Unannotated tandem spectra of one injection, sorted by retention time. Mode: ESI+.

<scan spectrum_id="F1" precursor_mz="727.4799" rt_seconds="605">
<mzs>391.2826 392.2829 727.4848 658.4238 388.2434 393.2895 360.3221 361.2185 413.2649 279.1525 659.4280 477.3147 335.2168 343.1996 524.8225 491.3314 378.2130 107.0472 608.8623 164.9993 613.3296 616.3777 251.1550 184.8924 256.1981 271.1533 270.1873 298.1975 334.3888 602.4069</mzs>
<intensities>100 20 11 9 5 4 4 4 4 4 3 3 3 3 3 2 2 2 2 2 2 2 2 2 2 2 2 2 2 2</intensities>
</scan>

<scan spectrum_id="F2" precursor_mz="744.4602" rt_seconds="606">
<mzs>744.4644 685.4703 663.5058 684.4454 413.2720 380.2224 272.1674 319.1606 391.2837 291.1699 572.4207 273.1509 111.0080 664.0651 274.1734 318.1671 529.3705 573.3067 226.9507 392.2809 491.3494 254.1584 301.1485 336.1746 260.1282 377.2111 218.0841 442.1826 601.3619 405.2965 535.3477 573.3451 255.1607 295.1808 330.2274 338.1809</mzs>
<intensities>100 31 28 21 18 18 13 13 12 11 11 10 10 10 10 10 10 10 9 9 9 9 9 9 9 9 8 8 8 8 8 8 8 8 8 8</intensities>
</scan>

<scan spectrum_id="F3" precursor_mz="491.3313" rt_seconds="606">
<mzs>491.3340 391.2806 394.2881 266.1434 270.3070 248.1311 288.9159 292.7784 167.0585 413.2832 489.8274 488.8263 124.1167 220.1286 250.8743 313.1342 185.0873 188.8564 249.1310 251.1865 353.9594 452.3177 472.2704 158.9632 359.0173 202.1243 317.0981 438.8117 213.7995 267.1435 345.9251 121.1020 184.1084 268.3030 297.1707 321.2690</mzs>
<intensities>100 90 39 39 37 30 29 26 25 25 25 23 23 23 21 20 20 20 20 20 20 20 19 19 19 18 18 18 18 18 18 17 17 17 17 17</intensities>
</scan>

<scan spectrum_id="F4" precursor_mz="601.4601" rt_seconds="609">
<mzs>601.4651 263.1301 185.1412 244.1361 223.1446 599.5276 598.3878 450.7355 480.7415 598.4316 227.9478 399.1953 431.9178 226.9508 235.1318 258.1416 434.2828 575.1327 282.8752 230.9323 323.8816 430.9216 190.1246 179.1382 508.1819 566.8104 197.0862</mzs>
<intensities>100 10 10 9 8 8 8 8 7 7 7 7 7 6 6 6 6 6 6 6 6 6 6 6 6 6 6</intensities>
</scan>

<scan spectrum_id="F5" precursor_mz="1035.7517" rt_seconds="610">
<mzs>572.3917 573.3976 574.4046 226.9465 647.4090 571.7964 486.3514 362.9354 420.8916 266.1360 577.3763 515.3134 572.3206 489.1476 648.4177 646.4275 775.2419 480.3663 487.3578 496.5684 921.7060 396.9637 485.8826 487.0063 504.3307 564.3207 249.1307 446.8846 480.2050 512.3630 658.4144 744.4390 158.9631 646.7514 768.0713 423.2468</mzs>
<intensities>100 48 16 6 6 5 5 5 4 4 4 4 4 3 3 3 3 3 3 3 3 3 3 3 3 3 3 3 3 3 3 3 3 3 3 3</intensities>
</scan>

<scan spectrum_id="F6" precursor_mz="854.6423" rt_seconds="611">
<mzs>486.3532 487.3601 374.2314 466.5366 467.5312 391.2770 488.3615 489.3589 851.4793 461.3998 226.9513 489.3906 242.9261 798.4885 158.9634 376.2406 309.1342 316.1562 375.2350 629.8376 365.1790 132.0625 240.9037 507.3797 635.2786 690.8139 308.9048 243.9249 306.9107 371.0250 395.2389 320.8590 415.7388 442.3500 789.4901 486.4492</mzs>
<intensities>100 26 12 12 10 9 8 7 5 5 5 5 5 5 4 4 4 4 4 4 4 4 4 4 4 4 4 4 4 4 4 4 4 4 4 3</intensities>
</scan>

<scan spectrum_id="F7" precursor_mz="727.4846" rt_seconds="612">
<mzs>391.2818 392.2857 343.2037 727.4916 361.2147 555.3534 263.1287 486.3479 456.8396 320.8561 388.2435 306.1690 478.3415 388.3479 231.1841 261.1270 274.2662 477.3196 299.2166 259.1666 174.1422 283.1773 723.4750 279.1548 216.1519 226.9551 360.3332 592.8203 662.3965 414.3164 149.0193 184.8927 216.9310 659.4310 275.1505 379.2516</mzs>
<intensities>100 28 19 19 12 12 11 11 10 10 9 9 9 9 8 8 8 8 8 8 8 8 8 7 7 7 7 7 7 7 7 7 7 7 7 7</intensities>
</scan>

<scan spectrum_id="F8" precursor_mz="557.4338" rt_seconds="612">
<mzs>557.4391 486.3595 487.3613 554.8644 488.3513 555.4327 158.9656 554.4117 371.1944 554.3766 133.1055 386.2329 391.2982 427.0727 199.1205 345.3560 179.8453 420.8740 450.2679 420.7893 220.9270 491.3347 195.0636 305.1808 362.9392 389.2898 533.3566 149.0533 369.1891 388.2465 88.8848 139.0720 272.1542 470.1371 190.1169 331.1617</mzs>
<intensities>100 27 13 10 9 8 7 7 7 7 6 6 6 6 6 6 6 5 5 5 5 5 5 5 5 5 5 5 5 5 5 5 5 5 5 5</intensities>
</scan>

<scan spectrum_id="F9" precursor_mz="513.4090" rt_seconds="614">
<mzs>513.4114 413.2641 511.3215 511.5749 510.3319 320.9155 511.3645 511.3288 391.2763 240.2706 478.9584 493.2476 510.8567 399.1658 510.5544 475.3457 506.3126 510.7873 511.8176 204.9786 243.9371 309.1738 428.3102 444.8940 158.9635 377.8758 388.4173 272.3176 276.7859 469.5274 231.1592 372.2523 307.8982 310.8909 415.9249 430.9958</mzs>
<intensities>100 3 2 2 2 2 2 1 1 1 1 1 1 1 1 1 1 1 1 1 1 1 1 1 1 1 1 1 1 1 1 1 1 1 1 1</intensities>
</scan>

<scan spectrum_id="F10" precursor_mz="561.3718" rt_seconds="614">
<mzs>561.3759 559.3919 559.5815 226.9560 558.5491 500.3651 237.1081 449.2325 558.3878 158.9666 288.9499 204.1047 288.9249 216.0957 238.1282 491.3333 277.1172 362.9361 215.0466 218.1191 335.1895 161.0679 424.6933 306.8894 413.2787 448.2613 483.0352 494.8910 235.1340 280.1570 379.2039 417.3020 522.7903 559.1226 356.9044 552.6284</mzs>
<intensities>100 9 8 8 8 7 7 7 6 5 5 5 5 5 4 4 4 4 4 4 4 4 4 4 4 4 4 4 4 4 4 4 4 4 3 3</intensities>
</scan>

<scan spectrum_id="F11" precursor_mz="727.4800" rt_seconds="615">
<mzs>391.2794 727.4844 388.2489 392.2872 226.9513 343.1966 659.4624 658.4069 477.3132 344.2056 508.3478 561.3816 379.2336 181.9461 556.3166 241.7846 316.1876 193.0861 227.1852 565.3613 430.9157 660.8095 249.0301 252.8755 360.3222 393.2917 414.2683 553.2789 210.9742 508.8864 197.9757 588.7048 269.1985 310.1720 389.2543 586.3940</mzs>
<intensities>100 38 28 22 17 16 14 12 11 9 9 9 8 8 8 8 8 8 7 7 7 7 7 7 7 7 7 7 7 7 7 7 6 6 6 6</intensities>
</scan>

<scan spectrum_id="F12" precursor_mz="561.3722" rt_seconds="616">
<mzs>561.3756 558.3729 237.1154 558.5543 191.1057 559.3798 559.5723 113.1402 431.1531 235.1372 308.8766 491.3270 209.1370 427.9152 501.3854 190.1220 449.2437 163.1158 532.0095 326.6635 489.7555 556.6033 356.9140 531.3716 559.7066 137.1328 266.8769 391.2783 413.2749 559.1182 559.5243 226.9514 375.2729 288.9236</mzs>
<intensities>100 24 17 16 15 13 11 10 9 8 8 8 8 8 8 7 7 7 7 7 7 7 7 7 7 6 6 6 6 6 6 6 6 5</intensities>
</scan>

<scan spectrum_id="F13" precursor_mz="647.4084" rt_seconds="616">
<mzs>647.4156 263.1320 281.1370 235.1342 475.2644 587.3902 226.9479 645.4914 611.9258 217.1202 264.1269 588.3900 158.9633 362.9269 281.1607 577.3593 193.2135 161.0933 426.2092 614.3745 179.1063 175.1122 254.1506 378.8904 446.8778 222.9010 237.1282 308.1914 538.3540 246.1149 420.1694 465.2208 236.1403 260.8508 279.0921 362.1577</mzs>
<intensities>100 47 25 23 22 21 20 18 15 14 13 13 12 12 12 12 10 10 10 10 9 9 9 9 9 9 9 9 9 9 9 9 9 9 8 8</intensities>
</scan>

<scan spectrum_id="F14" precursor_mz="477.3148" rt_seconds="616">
<mzs>477.3197 475.3304 475.3625 474.3486 363.2259 337.8585 307.1720 441.2788 204.9901 372.4138 236.0506 257.1450 194.1191 184.8896 229.2690 276.9318 413.1535 418.3112 439.0199</mzs>
<intensities>100 36 27 18 16 15 15 15 14 14 13 13 12 12 12 12 12 11 11</intensities>
</scan>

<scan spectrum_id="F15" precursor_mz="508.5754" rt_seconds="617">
<mzs>508.5798 505.3361 487.3888 506.3466 413.2722 505.3009 453.7894 256.2585 226.9549 319.7900 317.8036 309.1355 375.1997 264.1236 249.2533 414.7692 450.2415 306.8930 430.3312 308.8872 333.8065 412.3206 468.9629 494.1566 503.9199 334.7780 506.5190 175.1333 506.4652 360.3419 492.5402 491.4369 505.3760 471.7970</mzs>
<intensities>100 17 14 13 12 11 11 10 10 10 10 9 9 9 9 9 9 9 9 8 8 8 8 8 8 8 8 7 7 7 7 7 6 5</intensities>
</scan>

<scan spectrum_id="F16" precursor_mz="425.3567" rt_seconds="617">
<mzs>425.3596 90.9738 234.7557 211.1534 331.3055 367.2617 270.2785 237.1463 330.8818 385.2387 244.2541 398.2533 279.2448 288.9224 355.3119 312.2363 312.8591 220.9322</mzs>
<intensities>100 7 7 6 6 6 6 5 5 5 5 5 4 4 4 4 4 4</intensities>
</scan>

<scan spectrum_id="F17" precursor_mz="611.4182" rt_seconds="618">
<mzs>611.4212 328.0568 176.1381 504.2679 146.1224 390.8411 106.9544 312.0956 478.4922 238.1128 252.8764 260.9148 354.1648 609.0872 368.1853 430.9089 456.1557 549.9645 306.8997 255.2366 385.2934 282.3096 566.7958 226.9498 475.4062 609.3672 320.8594 200.9543</mzs>
<intensities>100 13 12 12 11 11 10 10 10 10 10 10 9 9 9 9 9 9 9 9 9 8 8 8 8 8 8 7</intensities>
</scan>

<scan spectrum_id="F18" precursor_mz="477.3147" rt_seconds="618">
<mzs>477.3208 475.3417 474.3472 153.0533 242.2892 413.2707 292.3252 407.3724 473.3343 276.9249 474.5041 420.3281 137.0441 252.8670 277.1568 365.1860 238.9242 432.3685 268.8668</mzs>
<intensities>100 79 64 58 56 50 35 33 31 26 26 25 25 25 25 24 23 23 22</intensities>
</scan>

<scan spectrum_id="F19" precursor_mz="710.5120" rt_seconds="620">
<mzs>710.5182 707.4728 226.9522 595.7706 578.2529 171.0639 387.3233 371.1736 269.0918 466.5344 288.1207 365.8478 404.9097 543.4075 63.9388 360.3224 448.2581 615.5974 708.9769 391.2778 406.1599 426.3678 572.3765 654.6908 493.3862 575.1414 610.6841 647.4745 151.0322 319.1989 601.3409 292.8220 437.2028 362.9262 698.7336 708.4203</mzs>
<intensities>100 16 11 9 9 8 8 8 7 7 7 7 7 7 7 7 7 7 7 7 7 7 7 7 6 6 6 6 6 6 6 6 6 6 6 6</intensities>
</scan>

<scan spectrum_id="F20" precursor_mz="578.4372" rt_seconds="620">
<mzs>578.4371 465.2447 575.4110 306.8919 226.9551 227.9505 273.2080 147.0814 548.5695 442.8640 446.7340 303.2252 509.5775 534.6605 184.8898 410.2170 248.1343 539.8317 576.3907 263.8677 409.1795 521.3274 575.3782 353.1166 360.2204 389.8380 413.2741 532.3482 576.5886 311.0731 561.7604</mzs>
<intensities>100 8 8 7 6 6 5 5 5 4 4 4 4 4 4 4 4 4 4 4 4 4 4 4 4 4 4 4 3 3 3</intensities>
</scan>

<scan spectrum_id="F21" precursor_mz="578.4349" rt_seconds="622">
<mzs>578.4377 306.8951 286.1207 465.2464 242.8467 529.2847 158.9629 226.9388 190.9731 273.1979 127.0357 183.1746 294.1297 284.8059 257.1379 423.2049 346.7870 575.3679 405.9550 217.8365 534.6140 576.8939 203.8059 463.3155 461.2828 483.3885 576.3674 310.1783 211.0923 444.8457 281.1399 575.4869 576.6009</mzs>
<intensities>100 9 6 6 5 5 4 4 4 4 4 4 4 4 4 4 4 4 4 3 3 3 3 3 3 3 3 3 3 3 3 3 2</intensities>
</scan>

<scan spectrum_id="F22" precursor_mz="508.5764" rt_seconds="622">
<mzs>508.5774 226.9483 306.8977 144.0772 270.3134 191.1079 505.8728 460.1593 464.5029 466.1686 118.0829 354.7075 429.4016 471.1536 316.8987 366.3311 445.7792 438.1809 340.9081 506.3782 222.0989 335.2070 372.8162 308.8932 414.2697 127.8602 286.9831 356.8285 471.7846 491.5308 492.5417 506.3429 252.8831 505.3511 506.5735</mzs>
<intensities>100 25 13 11 10 10 10 9 9 9 8 8 8 8 8 8 8 8 8 8 7 7 7 7 7 7 7 7 7 7 7 7 7 6 6</intensities>
</scan>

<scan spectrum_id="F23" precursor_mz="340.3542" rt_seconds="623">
<mzs>340.3550 338.3379 321.3127 322.3143 303.3024 184.1701 125.0962 112.0819 137.1349 277.9325 338.3841 195.1767 323.8884 183.1667 207.2065 240.2290 199.9913 142.1607 184.8866 251.2269 100.0787 190.9018 203.7919 282.2927 184.2052 195.2129 336.9075 121.0995 136.1229 233.2258 97.0984 142.1251 144.1395 206.1312 268.2698 337.8214</mzs>
<intensities>100 23 8 5 5 4 3 3 3 3 3 3 3 3 3 3 3 3 3 3 3 3 3 3 3 3 3 2 2 2 2 2 2 2 2 2</intensities>
</scan>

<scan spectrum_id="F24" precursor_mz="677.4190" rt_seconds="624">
<mzs>677.4222 239.0939 675.4567 674.4557 233.0783 279.0865 221.0822 193.0860 619.4163 261.1465 561.3367 205.0869 562.3286 395.1616 442.8695 215.0724 617.3900 618.4019 263.7711 209.0797 188.0829 222.0964 336.9262 404.9100 252.0797 206.0828 652.5547 275.1263 269.1412 297.0981 362.9279 363.2166 249.1118 538.8157 280.0842 207.0926</mzs>
<intensities>100 26 25 21 21 17 17 15 15 14 14 14 13 13 12 11 11 10 10 9 9 9 9 9 9 9 9 8 8 8 8 8 8 8 8 8</intensities>
</scan>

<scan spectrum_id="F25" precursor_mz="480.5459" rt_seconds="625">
<mzs>480.5469 413.2612 478.5361 413.0886 131.0876 240.1411 256.3126 441.2927 477.0700 246.1179 241.1105 440.2173 394.2561 239.1182 457.2618 478.3271 477.4279 477.3183</mzs>
<intensities>100 14 9 8 7 7 7 7 7 6 6 6 6 6 6 5 5 4</intensities>
</scan>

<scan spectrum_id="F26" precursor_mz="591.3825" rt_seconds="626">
<mzs>591.3856 479.2599 589.3935 480.2701 211.0573 252.8721 149.0575 193.0499 388.8505 419.2469 481.2682 389.8529 367.1282 589.4222 226.9517 405.1903 505.7706 588.4065 194.0496 587.9032 213.0635 184.0919 317.0267 156.0433 202.9122 559.3293 185.0788 537.3379 421.9045 249.1148 267.1139 175.0330 473.8885 474.7858 363.1654 397.2688</mzs>
<intensities>100 10 6 6 5 5 4 4 3 3 3 3 3 3 2 2 2 2 2 2 2 2 2 2 2 2 2 2 2 2 2 2 2 2 2 2</intensities>
</scan>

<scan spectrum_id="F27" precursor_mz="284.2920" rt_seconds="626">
<mzs>284.2945 49.9400 177.0690 202.9717 234.9752 219.1165 240.2303 171.0666 174.9962 169.8480 190.8771 228.8771 261.9001</mzs>
<intensities>100 7 7 6 6 6 6 6 5 5 5 5 4</intensities>
</scan>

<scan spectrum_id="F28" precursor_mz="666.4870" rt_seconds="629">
<mzs>666.4930 226.9527 311.2931 158.9667 362.9298 664.4565 283.2650 484.3619 100.1107 498.8961 282.0659 249.1717 172.0575 464.8818 664.9247 602.4555 625.2505 200.0986 419.2888 430.9169 488.7871 498.7419 645.4885 337.1676 499.7603 257.1483 366.8961 382.2294 527.8175 245.1075 418.7755 579.5662 136.0326 411.9126 550.7354 238.9030</mzs>
<intensities>100 17 12 11 10 10 7 6 6 5 5 5 5 5 5 5 5 5 4 4 4 4 4 4 4 4 4 4 4 4 4 4 4 4 4 4</intensities>
</scan>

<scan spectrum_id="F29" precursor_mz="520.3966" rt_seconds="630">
<mzs>520.3973 250.1437 518.5683 278.1417 251.1466 184.8900 518.3222 163.1155 208.0578 518.8405 181.1231 237.1100 518.2809 190.1336 517.9739 339.1660 386.8739 191.1088 394.8891 481.8031 270.3214 296.1492 517.4189 218.1047 451.3647 158.9659 410.2785 164.1134 192.1141 204.1497 208.1338 184.8707 450.9983 205.1613 336.8352 384.7981</mzs>
<intensities>100 30 19 15 14 13 12 10 8 8 8 8 8 7 7 7 7 7 7 7 6 6 6 6 6 6 6 6 6 6 6 6 6 6 6 6</intensities>
</scan>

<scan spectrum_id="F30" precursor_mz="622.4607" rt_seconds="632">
<mzs>622.4641 619.4095 340.3641 420.8849 261.1309 184.8898 378.2557 341.3800 252.8644 583.9158 83.9436 359.3645 619.4462 620.4365 148.9438 171.0592 291.2652 441.2979 577.9197 277.1707 333.9596 182.8953 296.2522 466.2908 488.7788 243.1207 486.3574 318.3080 358.3767 492.5393 156.0760 311.2877 352.8858 414.7859 577.8000 264.9267</mzs>
<intensities>100 5 5 5 4 4 4 3 3 3 3 3 3 3 3 3 3 3 3 3 3 3 3 3 3 2 2 2 2 2 2 2 2 2 2 2</intensities>
</scan>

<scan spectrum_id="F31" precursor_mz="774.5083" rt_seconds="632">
<mzs>774.5061 226.9517 772.5029 158.9630 277.1066 430.9216 295.1155 351.1768 288.1582 306.1703 308.9295 714.4863 696.5088 524.3670 712.4798 739.4962 370.1900 430.8314 230.1531 334.1660 441.2877 636.4734 770.4849 259.1003 472.9630 487.3059 112.1117 200.9527 379.6660 427.2573 772.6022 185.1036 241.0831 294.9422 730.4316 202.1508</mzs>
<intensities>100 51 38 22 20 19 18 17 13 13 12 12 12 12 12 11 11 11 11 11 11 11 10 10 10 10 10 10 10 9 9 9 9 9 9 9</intensities>
</scan>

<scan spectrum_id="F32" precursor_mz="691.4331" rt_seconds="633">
<mzs>691.4424 251.0900 261.1056 233.0866 226.9450 519.2966 206.0900 688.4742 632.4396 325.1640 269.1021 205.0864 622.4560 610.4636 521.2884 159.9686 347.1416 407.1616 307.1617 133.0523 228.0952 520.3142 579.2957 462.9142 252.0913 689.4915 430.9128 552.7411 137.0349 158.9558 268.8476 412.8664 240.1227 480.3416 558.7588 179.1117</mzs>
<intensities>100 25 13 12 12 10 10 9 9 9 8 7 7 7 7 6 6 6 6 6 6 6 6 6 5 5 5 5 5 5 5 5 5 5 5 5</intensities>
</scan>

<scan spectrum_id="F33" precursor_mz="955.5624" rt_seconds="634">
<mzs>955.5659 899.5801 362.9263 595.3962 434.2280 226.9778 412.2145 220.1784 892.5548 416.2002 380.1766 331.1492 530.4026 593.3525 868.5776 227.0918 389.2250 450.1981 592.4279 254.8834 390.2466 519.0418 537.2910 688.4858 759.4893 881.6419 385.1522 430.9124 953.6865 474.2866 489.1466 401.1852 423.1394 887.8459 951.5120 486.3511</mzs>
<intensities>100 9 8 8 8 7 7 7 7 6 6 6 6 6 6 6 6 6 6 6 6 6 6 6 6 6 6 6 6 5 5 5 5 5 5 5</intensities>
</scan>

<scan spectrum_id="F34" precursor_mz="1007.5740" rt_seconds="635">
<mzs>939.5923 940.5975 1007.5839 941.5970 942.5925 571.0341 939.4810 591.3766 691.6750 838.5117 634.8503 941.0552</mzs>
<intensities>100 54 31 22 4 3 2 2 2 2 2 2</intensities>
</scan>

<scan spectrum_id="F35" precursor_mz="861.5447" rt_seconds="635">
<mzs>527.2982 415.1736 471.2349 861.5483 693.3592 528.3027 749.4221 637.2990 800.5276 731.4103 858.5366 859.5430 675.3493 321.1331 694.3625 732.4188 378.1907 416.1780 472.2388 163.1097 801.5292 267.1252 695.3648 583.3610 750.4221 303.1226 332.1866 638.3016 314.1794 798.5038 342.1626 360.1791 563.2170 359.1806 581.2324 219.1735</mzs>
<intensities>100 83 79 74 66 45 45 44 40 38 37 32 31 29 27 25 25 24 24 23 21 20 17 16 16 16 15 15 14 14 14 14 14 12 12 12</intensities>
</scan>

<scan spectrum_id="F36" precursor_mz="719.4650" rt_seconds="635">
<mzs>719.4700 607.3409 608.3518 495.2271 665.4229 477.1994 717.5342 659.4407 421.1439 184.0662 589.3394 421.2297 657.4566 271.1425 353.1163 424.2701 716.5284 356.1822 446.8767 549.3352 590.3370 686.7167 163.1073 511.8709 494.5801 279.1613 226.9418 435.1824 638.4659 675.2079 689.3060 562.2507 546.3105 253.0913 716.5840 274.1033</mzs>
<intensities>100 20 16 13 11 11 10 9 9 9 9 8 8 8 8 8 8 8 8 8 8 8 8 8 8 7 7 7 7 7 7 7 7 7 7 6</intensities>
</scan>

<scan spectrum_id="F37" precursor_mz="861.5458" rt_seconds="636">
<mzs>527.2981 415.1734 471.2362 749.4263 693.3644 861.5526 528.3010 637.2994 858.5302 416.1755 163.1116 750.4259 472.2366 619.2955 731.4166 800.5275 638.3039 267.1242 694.3651 314.1763 149.0585 751.4206 801.5186 676.3541 563.2236 205.1271 332.1870 417.1892 732.4147 321.1323 859.5500 675.3599 530.3096 583.3615 581.2410 378.1921</mzs>
<intensities>100 89 83 67 62 56 37 31 24 23 22 22 22 21 20 20 16 16 15 15 14 14 14 13 12 12 12 12 11 11 11 11 11 11 10 10</intensities>
</scan>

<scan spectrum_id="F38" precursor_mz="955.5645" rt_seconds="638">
<mzs>955.5727 494.5712 899.6055 953.4871 524.3044 286.3237 266.1233 383.2810 287.3027 226.9517 362.9235 501.3012 787.8563 824.4944 894.6105 416.2097 267.1503 625.4102 894.5688 953.6223 252.0863 561.3752 951.5215 505.3466 897.5536 312.9090 482.2533 674.4554 722.2784 285.9467 885.5615 940.5791 952.7866 513.2651 525.2833 637.4327</mzs>
<intensities>100 13 11 9 6 5 5 5 5 5 5 5 5 5 5 4 4 4 4 4 4 4 4 4 4 4 4 4 4 4 4 4 4 4 4 4</intensities>
</scan>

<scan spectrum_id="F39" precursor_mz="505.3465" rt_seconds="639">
<mzs>505.3477 487.2659 488.2782 184.8862 203.1422 320.8640 393.2327 270.3083 487.7623 256.2899 502.2416 392.8784 503.5337 285.9902 415.7792 288.8786 389.8492 426.5167 371.1631 226.9454 282.1060 480.7594 170.1363 503.4485 277.2864 284.1891 487.4944 196.0261 419.9615 503.8307 256.2618 397.2020 498.8264 220.1817 321.3117 334.1739</mzs>
<intensities>100 34 22 20 18 16 15 14 13 11 11 11 11 11 11 10 10 10 9 9 9 9 9 9 9 9 9 9 9 9 8 8 8 8 8 8</intensities>
</scan>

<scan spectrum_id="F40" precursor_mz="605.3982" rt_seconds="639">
<mzs>605.4059 603.4048 226.0775 493.2778 437.2162 494.2876 197.0821 602.4457 136.9278 207.1357 492.3312 225.0773 251.0886 381.1619 215.1752 435.9894 433.2500 205.0806 217.1269 361.2455 400.7599 179.0691 293.2110 542.4163 117.0732 151.0399 240.2708 242.9281 359.0323 513.9503 243.0832 281.1341 283.3040 391.2823 184.8923 495.2988</mzs>
<intensities>100 31 17 17 15 14 12 12 12 12 12 11 11 11 10 10 10 10 10 10 10 9 9 9 9 9 9 9 9 9 9 9 9 9 9 9</intensities>
</scan>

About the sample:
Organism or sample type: Cyanobacteria
Mass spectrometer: maXis
Preparation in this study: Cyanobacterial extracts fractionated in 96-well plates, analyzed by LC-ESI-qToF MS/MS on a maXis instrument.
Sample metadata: method: LC-ESI-qToF MS/MS, maXis
Data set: Cyanobacteria
MassIVE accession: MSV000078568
